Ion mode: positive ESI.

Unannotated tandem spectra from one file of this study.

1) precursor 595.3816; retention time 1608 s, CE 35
 mass/charge          int
     331.108           75
     331.164           69
     375.186          122
     469.215          681
     509.218          999
     510.236           54
     510.255           67
     526.859          108

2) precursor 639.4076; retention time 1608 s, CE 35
 mass/charge          int
     375.098           73
     375.112           73
     513.227          103
     513.232           77
     553.229          999
     554.266           66

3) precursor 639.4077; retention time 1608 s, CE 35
 mass/charge          int
     375.247           77
     513.221           82
     513.254          108
     553.243          999

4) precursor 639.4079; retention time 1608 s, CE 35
 mass/charge          int
     375.155           82
     391.188           99
     513.180          103
     513.254          122
     553.289          999

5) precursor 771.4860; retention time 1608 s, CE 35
 mass/charge          int
     685.345          999

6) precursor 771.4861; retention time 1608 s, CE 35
 mass/charge          int
     599.501          740
     685.299          999
     685.355          969

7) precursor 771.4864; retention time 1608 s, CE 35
 mass/charge          int
     515.352          999
     685.293          573
     685.386          429

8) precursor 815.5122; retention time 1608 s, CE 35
 mass/charge          int
     814.635            7
     814.690            9
     815.496          999

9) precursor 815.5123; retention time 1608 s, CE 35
 mass/charge          int
     687.631          291
     729.387          999

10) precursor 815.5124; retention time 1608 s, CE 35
 mass/charge          int
     551.237          999

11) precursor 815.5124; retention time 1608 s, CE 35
 mass/charge          int
     729.391          999
     796.651          296

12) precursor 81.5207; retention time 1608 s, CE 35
 mass/charge          int
      54.034           37
      56.965          659
      66.087           29
      70.013           95
      79.018          999

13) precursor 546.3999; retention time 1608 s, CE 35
 mass/charge          int
     291.240           29
     335.243           25
     335.269           47
     403.247          120
     404.250           22
     529.344          999

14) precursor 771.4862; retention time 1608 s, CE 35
 mass/charge          int
     489.372          144
     507.250          149
     507.298          245
     515.344          142
     515.390          215
     599.466          127
     599.527          207
     645.376          130
     685.335          698
     685.411          999

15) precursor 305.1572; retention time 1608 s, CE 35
 mass/charge          int
     147.080           46
     164.920          152
     182.117           77
     183.078           34
     196.085          112
     209.978          409
     212.237           73
     217.106           28
     233.990          259
     236.907          217
     237.973          911
     249.971          199
     255.984          278
     259.955          722
     261.131          512
     261.221          298
     261.971           92
     263.894          580
     264.053           43
     265.020          132
     278.016           25
     281.905          529
     283.030          733
     284.164          261
     287.110          157
     287.127          292
     305.157          999

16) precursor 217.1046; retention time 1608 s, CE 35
 mass/charge          int
      80.948          584
      84.081           67
      90.977           58
     100.076           35
     109.076           61
     135.926           26
     174.066           25
     174.102           86
     175.144           44
     176.000           72
     176.953          226
     193.905          123
     193.999          999
     198.113           46
     199.108           77
     199.144           37
     200.092           27
     203.994           33

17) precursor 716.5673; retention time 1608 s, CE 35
 mass/charge          int
     291.232           73
     335.258           30
     417.372           44
     447.259          153
     485.347           25
     503.306          156
     529.373           29
     573.399          999
     574.403          171
     699.540          358
     700.543           80

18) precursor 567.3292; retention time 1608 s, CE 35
 mass/charge          int
     226.956           75
     283.270           82
     298.355          116
     311.303           49
     341.039          111
     362.937          194
     421.235           26
     421.271          243
     430.892          630
     430.930          999
     435.286           22
     498.876           21
     498.920           44
     549.309           96
     549.362          380
     549.407           34
     549.459          103
     567.323          766

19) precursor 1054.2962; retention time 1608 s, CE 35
 mass/charge          int
     324.972           56
     324.997          113
     341.003           60
     341.029          100
     344.961           82
     344.987          145
     355.053          578
     355.081          999
     356.054           61
     356.082          109
     359.012          140
     359.040          240
     415.016          104
     415.052          172
     429.067          311
     429.105          518
     430.105           68
     503.081          206
     503.128          323
     504.129           48

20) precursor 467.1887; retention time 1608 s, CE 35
 mass/charge          int
     283.183          108
     355.091           23
     409.164          611
     409.198          999
     410.201           83
     449.362          202
     449.401          257
     450.366           27
     450.402           24
     451.380          115

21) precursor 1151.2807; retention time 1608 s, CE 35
 mass/charge          int
     356.071           19
     357.067           53
     429.088           41
     430.090           33
     431.087          134
     929.223          299
     930.223           39
     930.229           34
    1151.281          999

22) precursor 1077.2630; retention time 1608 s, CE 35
 mass/charge          int
     640.410          315
     781.185           77
     855.206          735
     856.208          115
    1077.255          999

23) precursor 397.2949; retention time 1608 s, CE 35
 mass/charge          int
     165.091           36
     271.154          999
     272.157           97
     291.232           28
     318.108           47
     356.189           35

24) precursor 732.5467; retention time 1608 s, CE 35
 mass/charge          int
     309.191           31
     353.217           30
     459.280           42
     475.339           22
     503.306           59
     547.332          999
     548.336          120
     573.400           25
     574.403           91
     575.406           30
     588.419           70
     589.422           22
     714.559           84
     715.513           59

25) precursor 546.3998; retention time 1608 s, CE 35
 mass/charge          int
     403.171           25
     529.278          999
     530.258          240

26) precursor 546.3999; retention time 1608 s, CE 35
 mass/charge          int
     403.188           52
     529.291          999
     530.262          238

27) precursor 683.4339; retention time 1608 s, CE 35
 mass/charge          int
     243.126          117
     271.159          124
     287.155          133
     331.158          106
     331.183          194
     341.028           83
     355.053           77
     355.081          158
     359.012          174
     359.040          307
     391.207           76
     419.204          229
     419.241          374
     429.067          272
     429.105          743
     435.198          101
     435.236          161
     463.228           84
     463.270          143
     557.262          258
     557.317          386
     597.290          999
     597.352          194
     611.305          110
     611.369          158

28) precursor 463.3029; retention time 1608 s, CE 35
 mass/charge          int
     127.038           32
     155.070           36
     171.066           41
     171.141           46
     199.087          124
     199.098          314
     215.081           78
     215.094          189
     243.111           51
     243.126          110
     337.147          999
     338.150           67
     338.176          118
     377.176          212
     377.207          357
     378.181           31
     378.212           57
     391.191           20
     391.223           52
     392.230           22
     419.205           21
     419.241           41

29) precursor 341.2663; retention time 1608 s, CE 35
 mass/charge          int
     103.039           43
     133.086           57
     173.078          116
     219.123           29
     235.117           58
     235.132           25
     236.121           48
     255.159           30
     261.050          145
     272.944           79
     277.045           59
     295.932          149
     296.178           36
     299.944           70
     300.127           23
     300.789           37
     300.878          300
     307.175           29
     313.942           83
     317.852           61
     317.954           46
     318.138           51
     318.799           35
     318.888          131
     323.170           97
     323.276           92
     324.173          179
     324.987          999
     325.185           71
     325.987          267
     341.266          267

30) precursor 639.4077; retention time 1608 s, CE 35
 mass/charge          int
     513.246          428
     553.245          948
     553.252          999
     553.267          987

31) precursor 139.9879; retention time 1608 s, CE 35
 mass/charge          int
      98.973          999

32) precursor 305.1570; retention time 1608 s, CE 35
 mass/charge          int
     173.043          153
     182.117           26
     209.978          228
     212.237          202
     226.045           21
     232.994           22
     233.990          152
     236.907          186
     236.928           53
     237.973          560
     249.971          111
     255.984          129
     259.955          464
     261.131          116
     261.971           77
     263.893           31
     265.020           24
     283.030          161
     286.131          108
     287.127          999
     288.131           56
     305.157          519

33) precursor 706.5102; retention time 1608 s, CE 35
 mass/charge          int
     235.133           38
     247.206           94
     255.159           36
     265.165           29
     273.221           35
     279.159           33
     289.253           26
     291.232          400
     292.235           71
     299.185           40
     309.191           42
     317.247           48
     335.258          158
     336.261           34
     343.211           28
     353.217           35
     447.259           27
     491.285           28
     529.373           26
     535.311          202
     536.315           29
     573.399           55
     579.338           26
     580.341           31
     617.426           86
     618.430           29
     639.408           30
     661.452          999
     662.455          261
     706.518           34

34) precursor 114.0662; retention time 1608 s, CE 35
 mass/charge          int
      85.983          999

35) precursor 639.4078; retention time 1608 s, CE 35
 mass/charge          int
     287.138          174
     375.167          350
     391.247          231
     513.217          380
     553.224          999
     553.265          913

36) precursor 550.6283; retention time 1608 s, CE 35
 mass/charge          int
     550.588          999

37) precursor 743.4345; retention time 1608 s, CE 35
 mass/charge          int
     283.263           76
     291.232           39
     311.294          262
     312.298           60
     375.215          211
     417.373           37
     447.259           40
     461.361          162
     463.252           55
     464.254           70
     479.226           38
     487.339          106
     487.377           48
     491.285           43
     521.457           55
     543.438          376
     571.470           70
     573.400          207
     599.501          144
     602.325           72
     617.426          451
     618.429           69
     621.399           35
     623.405           52
     641.351           55
     642.354          265
     643.359          101
     657.324          165
     658.333           35
     683.434          116
     684.438           75
     685.441           40
     699.541           65
     725.444          146
     726.545           55
     743.428          999

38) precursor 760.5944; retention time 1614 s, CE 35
 mass/charge          int
     266.999           30
     281.052           46
     291.232           76
     299.062          135
     300.062           86
     301.058           97
     302.060           30
     309.191           28
     335.258           55
     359.029           32
     360.029           34
     361.026           44
     416.038           27
     417.034           50
     417.372           68
     418.377           36
     429.088           28
     430.089           41
     431.087           75
     432.086           33
     491.285          127
     492.289           51
     503.108           27
     504.108           48
     505.106           93
     506.106           77
     529.372           29
     547.333          230
     548.336           92
     573.400           41
     617.426          999
     618.429          563
     619.432           31
     661.389           41
     743.566          468
     744.570          326

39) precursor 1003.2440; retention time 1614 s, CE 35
 mass/charge          int
     781.188          999

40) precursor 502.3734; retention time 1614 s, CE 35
 mass/charge          int
     359.132           72
     485.274          999
     486.218          181
